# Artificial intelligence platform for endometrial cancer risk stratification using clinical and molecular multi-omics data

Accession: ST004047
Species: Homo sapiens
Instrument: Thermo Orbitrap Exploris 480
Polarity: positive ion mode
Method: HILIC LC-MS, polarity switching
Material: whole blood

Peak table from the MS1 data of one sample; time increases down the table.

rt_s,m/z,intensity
537,189.135,2.8e6
540,70.065,2.4e6
540,512.786,4.6e5
541,175.112,1.5e6
541,175.129,6.9e5
541,542.103,4.6e5
543,175.109,7.2e5
543,219.083,7.1e5
543,179.090,5.1e5
544,197.101,1.1e6
545,158.092,4.2e6
545,130.097,2.9e6
545,176.116,1.9e6
545,157.108,1.1e6
545,112.087,8.7e5
547,725.906,8.3e5
548,191.139,1.2e6
549,492.114,1.1e6
549,175.114,1.8e6
549,514.096,9.4e5
549,725.404,7.5e5
550,144.113,9.2e5
550,113.071,4.9e5
551,97.076,1.3e6
551,71.060,1.3e6
551,85.084,1.2e6
551,141.102,6.8e5
551,99.092,6.7e5
551,129.102,1.9e6
551,559.955,5.7e5
552,191.077,1.9e6
552,559.287,1.0e6
552,172.108,5.8e5
553,83.060,2.3e6
556,111.092,6.6e5
556,100.076,4.7e5
558,90.091,2.7e6
558,72.081,1.6e6
558,97.076,1.4e6
558,190.163,1.9e6
558,125.071,9.6e5
558,104.071,9.0e5
562,260.197,7.2e5
562,98.097,5.2e5
563,130.097,1.0e6
566,144.102,5.6e5
566,70.065,9.1e5
568,298.187,8.1e5
568,559.621,7.9e5
574,156.077,5.6e6
574,129.066,3.2e6
574,246.181,2.0e6
574,434.223,5.2e5
574,178.059,5.3e5
575,578.628,2.1e6
575,433.972,5.1e5
576,578.962,9.8e5
576,70.065,8.5e5
579,118.086,5.7e6
579,578.294,2.4e6
579,119.081,1.7e6
579,866.937,4.9e5
581,357.249,1.7e6
588,114.066,1.4e6
590,310.201,6.0e5
590,288.254,1.4e6
594,310.235,9.0e5
594,288.004,9.1e5
594,244.014,8.0e5
595,208.170,3.7e6
596,616.176,4.7e6
596,169.133,3.1e6
596,237.196,6.8e5
602,120.081,4.7e5
605,252.171,6.3e5
608,74.096,1.8e6
617,74.096,2.3e6
620,74.096,2.7e6
625,74.096,3.4e6
625,496.340,5.0e5
628,74.096,3.9e6
648,128.954,9.2e5
648,389.973,7.2e5
648,324.001,6.4e5
648,405.947,4.6e5
648,367.991,6.9e5
650,346.009,2.2e6
650,144.927,1.1e6
650,160.901,8.1e5
650,347.017,8.4e5
652,83.061,5.5e5
652,302.020,1.0e6
654,84.081,1.2e6
654,349.018,5.3e5
656,83.060,5.4e5
657,102.128,3.0e6
661,102.128,3.3e6
668,102.128,3.5e6
671,112.896,4.9e5
675,102.128,3.5e6
685,102.128,3.8e6
686,83.060,5.3e5
688,112.896,4.8e5
689,102.128,3.8e6
701,102.128,4.2e6
701,83.060,5.0e5
707,102.128,4.6e6
712,102.128,4.7e6
716,102.128,4.8e6
